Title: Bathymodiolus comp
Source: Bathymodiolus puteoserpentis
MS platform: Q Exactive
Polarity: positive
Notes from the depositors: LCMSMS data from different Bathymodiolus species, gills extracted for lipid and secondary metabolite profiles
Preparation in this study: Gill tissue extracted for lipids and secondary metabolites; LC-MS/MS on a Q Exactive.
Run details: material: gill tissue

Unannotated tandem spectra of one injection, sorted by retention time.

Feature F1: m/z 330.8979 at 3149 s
269.2668 999
302.8669 220
258.8772 182
268.2635 154
98.9846 141
270.2699 96
284.8561 56

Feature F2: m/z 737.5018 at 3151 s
737.5038 999
90.9771 73
59.0499 19
598.1625 18
476.3246 18
133.9108 16
134.0663 16
136.9861 15
64.9743 15

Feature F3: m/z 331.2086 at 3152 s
331.2088 999
269.2668 835
302.8668 233
258.8771 196
98.9846 173
268.2634 128
270.2698 106
284.8564 65
240.8669 39

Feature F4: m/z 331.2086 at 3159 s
331.2089 999
269.2668 897
302.8670 264
258.8772 233
98.9846 176
268.2636 136
270.2699 111
284.8560 66
240.8666 38

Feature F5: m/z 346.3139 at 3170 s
284.2583 999
285.2616 369
266.2480 124
274.8713 107
212.8718 104
338.8002 103
270.8772 73
210.8742 68
208.8761 61
272.8728 60
90.9769 59
97.1015 53
69.0705 43
95.0859 41
343.1611 40
57.0706 40
336.8019 40
276.8008 39
235.0094 37
81.0704 36
83.0862 35
253.0195 35
93.0369 33
109.1014 30

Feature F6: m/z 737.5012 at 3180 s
737.5044 999
90.9774 91
184.0739 27
104.0890 21
84.0627 20
168.1536 19
59.0499 19
269.7799 19
220.1657 18

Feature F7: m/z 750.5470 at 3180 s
750.5498 999
146.9818 255
567.4373 211
86.0970 98
568.4445 41
545.4581 24
90.9772 22
285.2432 21
675.4153 17
463.2258 16
184.0740 13
86.0686 10
56.9658 10
87.0453 9

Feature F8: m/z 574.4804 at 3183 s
574.4827 999
90.9771 109
270.8777 58
290.2442 45
57.0707 39
83.0858 38
506.3775 36
408.2736 33
274.8702 32
59.0499 32
393.8679 31
90.0524 30
354.7938 29
71.0863 28

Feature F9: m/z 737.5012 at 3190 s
737.5034 999
90.9772 121
80.9484 26
597.8289 25
147.0504 22
245.0360 22
510.4296 21
294.7282 20
201.0403 19
391.6655 18
64.9089 18
180.9306 17

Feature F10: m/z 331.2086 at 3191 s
331.2089 999
269.2668 830
302.8668 251
258.8771 219
98.9846 169
270.2697 127
268.2635 118
284.8564 68
240.8669 34
303.8674 28

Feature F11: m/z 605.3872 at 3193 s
605.3878 999
90.9772 27
362.7808 19
80.9484 16
364.7804 15
442.9736 14
323.8953 13

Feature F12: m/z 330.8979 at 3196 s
269.2668 999
302.8670 207
258.8772 178
268.2635 155
98.9846 154
270.2699 86
284.8567 54

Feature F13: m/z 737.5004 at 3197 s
737.5023 999
90.9771 148
120.9662 24
184.0724 23
86.1224 23

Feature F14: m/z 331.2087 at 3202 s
331.2089 999
269.2668 861
302.8670 272
258.8772 224
98.9846 145
270.2699 128
268.2634 116
284.8559 70
240.8669 37

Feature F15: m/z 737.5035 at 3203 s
737.5035 999
90.9772 67
59.0500 39
592.6467 22
289.8668 20
285.8347 17
93.1223 15

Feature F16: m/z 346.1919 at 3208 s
284.2584 999
346.1923 382
285.2619 257
266.2480 107
255.1566 77
274.8720 76
338.7999 60
287.1465 58
212.8712 54
69.0704 48
272.8730 47
273.1671 47
95.0859 47
81.0704 44
270.8776 44
57.0706 42
343.1627 42
97.1017 38
229.1056 37
83.0860 37
109.1017 37
235.0089 32
210.8737 32
279.2328 31

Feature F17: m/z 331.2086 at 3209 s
331.2089 999
269.2667 877
302.8669 261
258.8771 225
98.9846 170
268.2632 127
270.2698 124
284.8560 71
240.8665 38

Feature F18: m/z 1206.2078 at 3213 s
639.7526 999
613.7728 859
657.7652 448
519.8516 365
521.8522 359
637.7540 245
611.7728 241
517.8544 239
638.7540 213
572.6740 176
612.7750 153
640.7497 136
520.8528 120
501.8426 65
655.7630 57
90.9772 52
656.7606 50
614.7778 47
104.1070 42
598.6932 42
503.8451 41
544.6765 38
1021.4764 35
518.8588 35
616.6917 32
442.7682 30

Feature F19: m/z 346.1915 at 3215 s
284.2585 999
346.1919 338
285.2619 268
266.2480 112
255.1567 99
287.1465 76
212.8716 68
274.8709 65
338.8007 53
69.0706 52
272.8743 52
273.1674 51
343.1631 51
81.0705 47
210.8740 45
95.0860 45
97.1015 43
109.1016 39
83.0860 38
270.8775 37
67.0549 37
229.1046 35
208.8769 35
57.0707 30

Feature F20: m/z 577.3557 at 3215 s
577.3522 999
497.2763 75
90.9767 36
505.3309 22
287.1490 20
497.3426 19
280.1454 18
508.1635 17
130.9913 15
80.0989 14

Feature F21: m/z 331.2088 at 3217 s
331.2090 999
269.2668 846
302.8670 257
258.8773 213
98.9846 169
268.2635 111
270.2699 110
284.8558 67
240.8663 37

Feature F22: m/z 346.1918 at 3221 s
284.2585 999
346.1923 338
285.2619 261
266.2483 110
255.1570 96
287.1461 75
338.8011 70
274.8719 67
273.1666 65
212.8723 60
343.1618 57
97.1017 54
229.1050 50
81.0704 48
95.0861 46
83.0861 45
210.8740 43
270.8759 41
272.8728 39
336.8026 38
208.8773 37
69.0705 34
109.1015 34
57.0706 33

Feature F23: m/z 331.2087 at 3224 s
331.2090 999
269.2668 819
302.8668 257
258.8771 218
98.9846 158
270.2698 130
268.2635 124
284.8562 71
240.8663 42

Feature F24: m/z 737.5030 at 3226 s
737.5032 999
90.9772 31
660.1819 22
154.8503 22
347.0115 19
434.2054 19
239.0896 18

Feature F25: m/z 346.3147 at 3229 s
284.2585 999
285.2618 330
266.2473 102
274.8715 101
212.8719 89
338.8009 71
210.8736 57
270.8777 52
95.0860 51
90.9771 49
253.0213 47
83.0861 47
272.8740 46
57.0707 46
343.1614 43
69.0706 42
97.1018 40
109.1016 34
208.8772 32
336.8020 32
267.2517 31

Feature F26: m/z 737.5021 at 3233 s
737.5038 999
90.9773 95
59.0500 45
184.0745 31
495.0895 24
491.2028 21
86.8668 18
54.8998 18

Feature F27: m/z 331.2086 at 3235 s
331.2090 999
269.2668 861
302.8670 260
258.8772 220
98.9846 158
268.2635 132
270.2700 121
284.8562 71
240.8663 43
303.8689 28

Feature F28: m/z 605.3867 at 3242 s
605.3883 999
90.9768 52
59.0499 20
368.7802 16
266.9823 13

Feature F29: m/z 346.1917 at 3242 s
284.2583 999
346.1927 340
285.2617 275
266.2473 102
287.1459 84
273.1672 76
212.8719 73
274.8725 73
255.1567 72
69.0705 57
338.8014 56
343.1631 47
97.1016 46
57.0707 44
83.0862 43
272.8745 43
270.8776 42
95.0861 41
210.8739 41
229.1053 39
81.0705 39
336.8021 33
253.0205 32
279.2325 32
208.8779 32

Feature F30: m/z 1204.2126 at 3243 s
637.7540 999
611.7751 919
655.7649 405
519.8522 401
517.8535 213
609.7732 151
636.7609 144
635.7540 142
610.7773 125
515.8566 121
570.6775 113
596.6908 112
638.7544 104
612.7789 84
518.8534 46
442.7679 42
542.6793 41
520.8521 40
653.7636 39
499.8467 36
90.9776 34
440.7708 31
627.7690 30
